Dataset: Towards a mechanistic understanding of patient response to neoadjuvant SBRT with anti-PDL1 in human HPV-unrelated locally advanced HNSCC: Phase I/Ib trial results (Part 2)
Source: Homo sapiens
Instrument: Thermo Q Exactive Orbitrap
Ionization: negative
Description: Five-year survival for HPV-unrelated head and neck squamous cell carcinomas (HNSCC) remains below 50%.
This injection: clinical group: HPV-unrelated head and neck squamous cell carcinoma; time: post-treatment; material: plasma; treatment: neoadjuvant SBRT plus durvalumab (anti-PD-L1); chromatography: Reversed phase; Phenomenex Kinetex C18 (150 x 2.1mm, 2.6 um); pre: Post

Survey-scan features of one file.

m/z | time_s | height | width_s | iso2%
174.955 | 12 | 5.4e5 | 24 | -
188.971 | 12 | 4.4e5 | 24 | 1
202.987 | 12 | 2.8e5 | 24 | -
146.960 | 12 | 2.6e5 | 24 | -
344.006 | 33 | 2.1e5 | 3 | -
348.997 | 33 | 2.1e6 | 5 | 14
677.040 | 33 | 3.0e5 | 2 | -
345.001 | 33 | 2.7e5 | 4 | -
302.005 | 33 | 2.3e5 | 5 | -
172.997 | 33 | 3.5e6 | 5 | -
639.094 | 33 | 9.7e5 | 2 | -
313.065 | 33 | 4.7e5 | 2 | -
88.038 | 33 | 2.2e5 | 1 | -
88.038 | 33 | 2.0e5 | 1 | -
348.000 | 34 | 7.0e6 | 4 | -
347.003 | 34 | 6.4e6 | 5 | -
173.496 | 34 | 1.9e6 | 4 | -
640.092 | 34 | 1.1e6 | 2 | 15
678.039 | 34 | 2.6e5 | 3 | -
224.072 | 34 | 2.4e5 | 3 | -
931.184 | 34 | 2.0e5 | 2 | 48
970.130 | 34 | 1.9e5 | 2 | -
583.174 | 34 | 5.1e6 | 3 | -
913.212 | 34 | 1.5e6 | 3 | -
86.023 | 35 | 1.2e6 | 3 | -
158.045 | 35 | 8.4e5 | 3 | -
202.095 | 35 | 6.5e5 | 3 | -
124.044 | 35 | 3.4e5 | 2 | -
581.158 | 35 | 2.6e5 | 3 | -
116.034 | 35 | 9.2e5 | 3 | -
100.039 | 35 | 5.3e5 | 3 | -
607.142 | 35 | 2.1e5 | 3 | -
130.050 | 35 | 1.9e5 | 3 | -
114.055 | 35 | 1.6e6 | 3 | -
101.047 | 35 | 1.6e6 | 3 | -
157.522 | 35 | 4.0e5 | 2 | -
897.233 | 35 | 3.2e5 | 2 | -
291.083 | 36 | 6.0e8 | 3 | 2
145.037 | 36 | 8.3e7 | 3 | -
123.042 | 36 | 2.7e7 | 3 | -
145.539 | 36 | 8.6e6 | 3 | -
621.121 | 36 | 5.4e6 | 4 | 6
143.081 | 36 | 5.3e6 | 3 | -
187.071 | 36 | 4.3e6 | 3 | -
123.543 | 36 | 2.9e6 | 3 | -
272.065 | 36 | 2.2e6 | 3 | -
157.097 | 36 | 2.0e6 | 3 | -
273.073 | 36 | 1.6e6 | 3 | -
158.105 | 36 | 1.3e6 | 3 | -
88.039 | 36 | 7.1e5 | 3 | -
935.181 | 36 | 7.0e5 | 3 | 31
186.979 | 36 | 6.6e5 | 2 | -
159.113 | 36 | 4.9e5 | 3 | -
240.042 | 36 | 4.8e5 | 2 | -
203.103 | 36 | 4.1e5 | 3 | -
305.098 | 36 | 4.0e5 | 3 | -
391.009 | 36 | 3.5e5 | 5 | -
585.179 | 36 | 3.4e5 | 3 | -
254.981 | 36 | 3.1e5 | 2 | -
174.994 | 36 | 2.9e5 | 5 | -
246.085 | 36 | 2.8e5 | 3 | -
291.498 | 36 | 2.6e5 | 2 | -
636.085 | 36 | 2.4e5 | 5 | -
387.035 | 36 | 2.3e5 | 2 | -
228.075 | 36 | 2.3e5 | 3 | -
212.065 | 36 | 2.3e5 | 2 | -
353.996 | 36 | 2.1e5 | 4 | -
311.037 | 36 | 1.9e5 | 2 | -
185.971 | 36 | 1.9e5 | 3 | -
197.000 | 36 | 1.9e5 | 2 | -
426.022 | 36 | 1.9e5 | 1 | -
164.010 | 36 | 4.0e8 | 2 | -
329.030 | 36 | 8.1e7 | 3 | 2
156.022 | 36 | 4.3e7 | 2 | -
313.053 | 36 | 3.8e7 | 2 | 13
191.019 | 36 | 2.6e7 | 3 | 1
96.959 | 36 | 2.0e7 | 2 | -
389.051 | 36 | 1.7e7 | 2 | 3
166.007 | 36 | 9.5e6 | 2 | 9
284.033 | 36 | 8.2e6 | 2 | -
261.073 | 36 | 7.2e6 | 3 | 1
157.020 | 36 | 5.6e6 | 2 | -
247.093 | 36 | 2.5e6 | 3 | -
659.068 | 36 | 2.5e6 | 3 | 8
165.008 | 36 | 2.1e6 | 2 | -
329.532 | 36 | 2.1e6 | 2 | -
201.087 | 36 | 1.9e6 | 3 | -
605.143 | 36 | 1.8e6 | 3 | -
174.040 | 36 | 1.8e6 | 4 | -
190.035 | 36 | 1.5e6 | 3 | -
289.068 | 36 | 1.5e6 | 3 | -
333.023 | 36 | 1.5e6 | 3 | -
173.995 | 36 | 1.4e6 | 4 | -
643.090 | 36 | 1.3e6 | 2 | 28
268.055 | 36 | 1.3e6 | 2 | -
494.049 | 36 | 1.1e6 | 2 | -
486.060 | 36 | 9.6e5 | 2 | -
112.936 | 36 | 9.2e5 | 2 | -
166.509 | 36 | 9.1e5 | 3 | -
951.158 | 36 | 9.1e5 | 4 | -
98.954 | 36 | 8.5e5 | 2 | -
352.997 | 36 | 7.6e5 | 3 | -
254.993 | 36 | 7.5e5 | 2 | -
405.028 | 36 | 6.7e5 | 2 | -
257.021 | 36 | 6.2e5 | 2 | -
238.834 | 36 | 6.1e5 | 3 | -
354.993 | 36 | 6.0e5 | 2 | -
111.007 | 36 | 5.7e5 | 3 | -
88.039 | 36 | 5.6e5 | 3 | -
258.016 | 36 | 5.5e5 | 5 | -
330.095 | 36 | 5.2e5 | 3 | -
207.014 | 36 | 4.3e5 | 3 | -
256.001 | 36 | 4.3e5 | 2 | -
351.998 | 36 | 4.1e5 | 4 | -
245.077 | 36 | 4.0e5 | 3 | -
228.990 | 36 | 3.8e5 | 2 | -
183.516 | 36 | 3.8e5 | 3 | -
353.010 | 36 | 3.7e5 | 5 | -
171.076 | 36 | 3.7e5 | 4 | -
212.958 | 36 | 3.5e5 | 2 | -
283.025 | 36 | 3.5e5 | 2 | -
175.994 | 36 | 3.1e5 | 2 | -
269.009 | 36 | 3.1e5 | 2 | -
356.993 | 36 | 2.9e5 | 2 | -
184.985 | 36 | 2.7e5 | 3 | -
290.672 | 36 | 2.6e5 | 3 | -
271.025 | 36 | 2.5e5 | 3 | -
256.014 | 36 | 2.5e5 | 3 | -
337.020 | 36 | 2.3e5 | 3 | -
217.082 | 36 | 2.3e5 | 4 | -
299.019 | 36 | 2.2e5 | 3 | -
160.024 | 36 | 2.2e5 | 3 | -
202.003 | 36 | 2.2e5 | 2 | -
288.026 | 36 | 2.2e5 | 2 | -
189.087 | 36 | 2.2e5 | 3 | -
226.974 | 36 | 2.2e5 | 2 | -
478.071 | 36 | 2.1e5 | 2 | -
160.976 | 36 | 2.0e5 | 2 | -
169.976 | 36 | 2.0e5 | 3 | -
973.127 | 36 | 2.0e5 | 3 | -
321.042 | 36 | 1.9e5 | 2 | -
233.077 | 36 | 7.1e6 | 3 | -
133.013 | 36 | 1.0e6 | 3 | -
101.023 | 36 | 6.0e5 | 3 | -
411.019 | 36 | 3.7e5 | 2 | -
327.015 | 36 | 2.3e5 | 3 | -
486.561 | 36 | 2.3e5 | 2 | -
171.000 | 36 | 1.9e5 | 3 | -
215.067 | 36 | 1.4e7 | 3 | -
100.998 | 36 | 7.3e5 | 3 | -
173.008 | 37 | 8.9e5 | 3 | -
563.115 | 37 | 5.8e5 | 2 | -
545.105 | 37 | 3.4e5 | 2 | -
719.092 | 37 | 3.0e5 | 2 | -
72.992 | 37 | 2.9e5 | 6 | -
677.040 | 37 | 2.5e5 | 2 | -
88.987 | 37 | 1.9e5 | 2 | -
134.893 | 37 | 2.2e6 | 2 | -
427.008 | 37 | 1.3e6 | 1 | -
136.890 | 37 | 7.5e5 | 2 | -
196.842 | 37 | 6.7e5 | 2 | -
198.839 | 37 | 3.9e5 | 2 | -
476.083 | 37 | 3.7e5 | 1 | -
135.893 | 37 | 2.2e5 | 2 | -
146.045 | 37 | 1.4e7 | 1 | -
132.029 | 37 | 6.0e6 | 2 | -
135.029 | 37 | 2.7e6 | 2 | -
195.050 | 37 | 2.3e6 | 2 | -
175.071 | 37 | 1.5e6 | 2 | -
144.869 | 37 | 1.4e6 | 1 | -
203.067 | 37 | 9.1e5 | 1 | -
129.018 | 37 | 7.3e5 | 3 | -
411.030 | 37 | 6.2e5 | 1 | -
193.035 | 37 | 5.5e5 | 1 | -
274.105 | 37 | 5.4e5 | 2 | -
229.082 | 37 | 2.7e5 | 3 | -
185.056 | 37 | 2.4e5 | 3 | -
102.055 | 37 | 2.1e5 | 1 | -
96.968 | 38 | 1.5e7 | 2 | -
132.945 | 38 | 3.2e6 | 1 | -
313.065 | 38 | 2.6e6 | 1 | -
78.958 | 38 | 2.3e6 | 2 | -
351.012 | 38 | 2.3e6 | 1 | -
134.942 | 38 | 1.1e6 | 1 | -
165.039 | 38 | 1.1e6 | 2 | -
130.888 | 38 | 1.0e6 | 2 | 46
239.016 | 38 | 9.7e5 | 2 | -
140.975 | 38 | 8.4e5 | 1 | -
142.972 | 38 | 8.1e5 | 1 | -
199.969 | 38 | 6.7e5 | 2 | -
70.945 | 38 | 6.5e5 | 1 | -
157.061 | 38 | 6.3e5 | 2 | -
296.038 | 38 | 5.4e5 | 1 | -
87.971 | 38 | 4.9e5 | 1 | -
72.942 | 38 | 4.6e5 | 1 | -
204.004 | 38 | 4.5e5 | 1 | -
105.018 | 38 | 3.8e5 | 2 | -
237.049 | 38 | 3.7e5 | 1 | -
89.968 | 38 | 3.5e5 | 1 | -
191.055 | 38 | 3.1e5 | 1 | -
369.982 | 38 | 2.4e5 | 1 | -
192.889 | 38 | 1.9e5 | 1 | -
154.927 | 38 | 1.6e6 | 1 | -
128.891 | 38 | 1.0e6 | 2 | -
156.924 | 38 | 5.3e5 | 1 | -
162.841 | 38 | 3.3e5 | 1 | -
164.839 | 38 | 2.5e5 | 1 | -
92.927 | 38 | 5.7e7 | 1 | -
94.924 | 38 | 3.9e7 | 1 | -
268.801 | 38 | 1.2e7 | 1 | -
343.995 | 38 | 1.0e7 | 3 | 2
266.804 | 38 | 7.5e6 | 1 | -
270.798 | 38 | 7.3e6 | 1 | -
96.921 | 38 | 6.6e6 | 1 | -
150.886 | 38 | 6.1e6 | 1 | -
152.883 | 38 | 5.8e6 | 1 | -
210.842 | 38 | 3.7e6 | 1 | -
288.778 | 38 | 3.3e6 | 2 | -
208.845 | 38 | 3.0e6 | 1 | -
284.775 | 38 | 2.6e6 | 1 | -
326.760 | 38 | 2.5e6 | 1 | -
272.795 | 38 | 2.2e6 | 1 | -
108.901 | 38 | 2.1e6 | 2 | -
154.880 | 38 | 2.0e6 | 1 | -
328.757 | 38 | 1.9e6 | 1 | -
212.839 | 38 | 1.9e6 | 1 | -
286.772 | 38 | 1.8e6 | 1 | -
282.778 | 38 | 1.5e6 | 1 | -
384.718 | 38 | 1.2e6 | 1 | -
324.762 | 38 | 1.2e6 | 1 | -
386.715 | 38 | 1.2e6 | 1 | -
290.775 | 38 | 9.7e5 | 2 | -
342.733 | 38 | 9.0e5 | 1 | -
341.999 | 38 | 6.1e5 | 3 | -
168.857 | 38 | 3.5e5 | 1 | -
187.876 | 38 | 2.0e5 | 2 | -
146.982 | 39 | 1.6e7 | 1 | -
148.979 | 39 | 5.0e6 | 1 | -
110.898 | 39 | 1.3e6 | 2 | -
290.848 | 39 | 8.5e5 | 1 | -
80.915 | 39 | 5.7e5 | 2 | -
220.871 | 39 | 5.6e5 | 1 | -
232.889 | 39 | 5.4e5 | 1 | -
218.873 | 39 | 5.1e5 | 1 | -
78.917 | 39 | 5.0e5 | 2 | -
131.045 | 39 | 3.0e5 | 2 | -
84.008 | 39 | 2.1e5 | 3 | -
89.023 | 39 | 1.1e8 | 2 | 1
116.971 | 39 | 1.6e7 | 2 | 33
102.955 | 39 | 8.2e6 | 2 | -
201.037 | 39 | 5.6e6 | 1 | -
157.011 | 39 | 4.2e6 | 1 | -
104.952 | 39 | 2.6e6 | 2 | -
128.034 | 39 | 1.5e6 | 3 | -
203.020 | 39 | 6.7e5 | 1 | -
256.934 | 39 | 6.5e5 | 1 | -
242.918 | 39 | 5.5e5 | 1 | -
145.998 | 39 | 5.3e5 | 1 | -
324.922 | 39 | 5.2e5 | 1 | -
258.931 | 39 | 4.2e5 | 1 | -
174.930 | 39 | 3.8e5 | 2 | -
244.915 | 39 | 3.2e5 | 1 | -
116.034 | 39 | 1.9e5 | 2 | -
215.032 | 39 | 3.2e7 | 2 | 33
87.007 | 39 | 1.3e7 | 2 | -
269.088 | 39 | 7.0e6 | 1 | -
171.026 | 39 | 6.7e6 | 2 | -
145.061 | 39 | 5.4e6 | 2 | -
124.006 | 39 | 1.3e6 | 2 | -
213.017 | 39 | 1.2e6 | 2 | -
280.979 | 39 | 1.1e6 | 1 | -
198.975 | 39 | 9.2e5 | 1 | -
362.982 | 39 | 8.7e5 | 1 | -
348.966 | 39 | 7.4e5 | 1 | -
169.011 | 39 | 7.4e5 | 1 | -
267.072 | 39 | 5.3e5 | 1 | -
104.034 | 39 | 5.3e5 | 2 | -
184.959 | 39 | 5.0e5 | 2 | -
253.030 | 39 | 4.8e5 | 1 | -
213.049 | 39 | 4.4e5 | 1 | -
200.053 | 39 | 4.4e5 | 2 | -
335.034 | 39 | 4.0e5 | 1 | -
154.995 | 39 | 3.7e5 | 1 | -
282.976 | 39 | 3.6e5 | 1 | -
378.956 | 39 | 3.4e5 | 1 | -
444.985 | 39 | 3.4e5 | 1 | -
334.950 | 39 | 3.4e5 | 1 | -
430.969 | 39 | 3.2e5 | 1 | -
252.947 | 39 | 3.0e5 | 2 | -
183.015 | 39 | 2.8e5 | 2 | -
321.018 | 39 | 2.7e5 | 1 | -
364.940 | 39 | 2.6e5 | 1 | -
417.037 | 39 | 2.6e5 | 1 | -
364.978 | 39 | 2.5e5 | 1 | -
296.953 | 39 | 2.4e5 | 1 | -
282.937 | 39 | 2.2e5 | 1 | -
350.963 | 39 | 2.2e5 | 1 | -
446.943 | 39 | 2.1e5 | 1 | -
141.016 | 40 | 5.1e7 | 4 | 1
179.055 | 40 | 4.7e7 | 2 | 1
167.020 | 40 | 2.7e7 | 1 | -
127.000 | 40 | 2.5e7 | 7 | 1
103.039 | 40 | 1.3e7 | 1 | -
101.023 | 40 | 9.4e6 | 2 | -
225.061 | 40 | 8.6e6 | 2 | 9
113.023 | 40 | 8.2e6 | 2 | -
161.044 | 40 | 8.0e6 | 2 | -
119.034 | 40 | 7.9e6 | 2 | -
71.012 | 40 | 7.2e6 | 2 | -
143.034 | 40 | 6.0e6 | 2 | -
239.077 | 40 | 5.3e6 | 2 | 1
223.019 | 40 | 5.1e6 | 4 | -
305.023 | 40 | 3.6e6 | 6 | -
359.119 | 40 | 3.1e6 | 2 | -
209.004 | 40 | 3.0e6 | 6 | -
177.040 | 40 | 2.5e6 | 1 | -
156.990 | 40 | 2.4e6 | 7 | -
88.039 | 40 | 2.4e6 | 2 | -
131.034 | 40 | 2.2e6 | 2 | -
321.080 | 40 | 1.8e6 | 2 | -
387.026 | 40 | 1.8e6 | 4 | -
283.103 | 40 | 1.4e6 | 1 | -
149.044 | 40 | 1.4e6 | 2 | -
185.042 | 40 | 1.3e6 | 1 | -
142.974 | 40 | 1.2e6 | 9 | -
118.050 | 40 | 1.1e6 | 1 | -
170.042 | 40 | 1.1e6 | 1 | -
159.029 | 40 | 1.0e6 | 1 | -
85.028 | 40 | 9.1e5 | 2 | -
181.070 | 40 | 8.2e5 | 2 | -
156.027 | 40 | 7.3e5 | 1 | -
469.029 | 40 | 7.3e5 | 4 | -
307.065 | 40 | 7.1e5 | 2 | -
223.045 | 40 | 6.5e5 | 1 | -
74.023 | 40 | 6.2e5 | 2 | -
98.023 | 40 | 6.1e5 | 2 | -
261.059 | 40 | 5.4e5 | 2 | -
175.024 | 40 | 5.3e5 | 1 | -
99.007 | 40 | 5.1e5 | 1 | -
249.024 | 40 | 5.1e5 | 1 | -
268.104 | 40 | 4.8e5 | 1 | -
125.023 | 40 | 4.7e5 | 2 | -
68.013 | 40 | 4.4e5 | 2 | -
115.050 | 40 | 3.7e5 | 2 | -
73.028 | 40 | 3.6e5 | 2 | -
277.033 | 40 | 3.6e5 | 1 | -
403.083 | 40 | 3.4e5 | 1 | -
186.037 | 40 | 3.4e5 | 1 | -
168.017 | 40 | 3.3e5 | 1 | -
325.125 | 40 | 3.3e5 | 1 | -
298.114 | 40 | 3.0e5 | 1 | -
292.011 | 40 | 2.8e5 | 6 | -
337.054 | 40 | 2.5e5 | 1 | -
127.995 | 40 | 2.4e5 | 3 | -
551.032 | 40 | 2.3e5 | 4 | -
83.012 | 40 | 2.1e5 | 2 | -
285.989 | 40 | 2.1e5 | 4 | -
154.061 | 40 | 9.5e5 | 2 | -
102.055 | 40 | 4.8e5 | 2 | -
180.066 | 41 | 5.5e6 | 1 | -
197.031 | 41 | 4.5e6 | 1 | -
198.074 | 41 | 4.0e6 | 1 | -
114.055 | 41 | 2.5e6 | 1 | -
230.012 | 41 | 1.9e6 | 1 | -
184.058 | 41 | 1.7e6 | 1 | -
296.135 | 41 | 9.0e5 | 1 | -
196.058 | 41 | 7.3e5 | 1 | -
310.151 | 41 | 6.4e5 | 1 | -
243.062 | 41 | 5.6e5 | 1 | -
326.088 | 41 | 5.4e5 | 1 | -
362.081 | 41 | 4.6e5 | 1 | -
135.030 | 41 | 4.3e5 | 1 | -
260.023 | 41 | 3.9e5 | 1 | -
182.042 | 41 | 3.6e5 | 1 | -
266.062 | 41 | 3.3e5 | 1 | -
165.075 | 41 | 3.2e5 | 1 | -
348.065 | 41 | 3.1e5 | 2 | -
430.068 | 41 | 2.3e5 | 1 | -
178.050 | 41 | 2.3e5 | 2 | -
146.081 | 41 | 2.1e5 | 2 | -
130.086 | 41 | 1.1e7 | 1 | -
129.054 | 41 | 1.1e7 | 1 | -
116.070 | 41 | 9.8e6 | 1 | -
224.061 | 41 | 3.3e6 | 1 | -
115.039 | 41 | 2.8e6 | 1 | -
117.054 | 41 | 2.4e6 | 1 | -
212.090 | 41 | 2.0e6 | 1 | -
112.050 | 41 | 1.5e6 | 1 | -
238.077 | 41 | 1.1e6 | 1 | -
280.078 | 41 | 5.7e5 | 1 | -
148.043 | 41 | 5.7e5 | 1 | -
121.028 | 41 | 4.9e5 | 3 | -
164.071 | 42 | 1.6e6 | 2 | -
320.997 | 42 | 9.1e5 | 6 | -
403.000 | 42 | 7.9e5 | 6 | 6
203.082 | 42 | 6.0e5 | 4 | -
552.991 | 42 | 4.3e5 | 5 | 9
485.003 | 42 | 4.1e5 | 6 | -
567.006 | 42 | 2.1e5 | 5 | -
291.007 | 42 | 3.0e6 | 7 | -
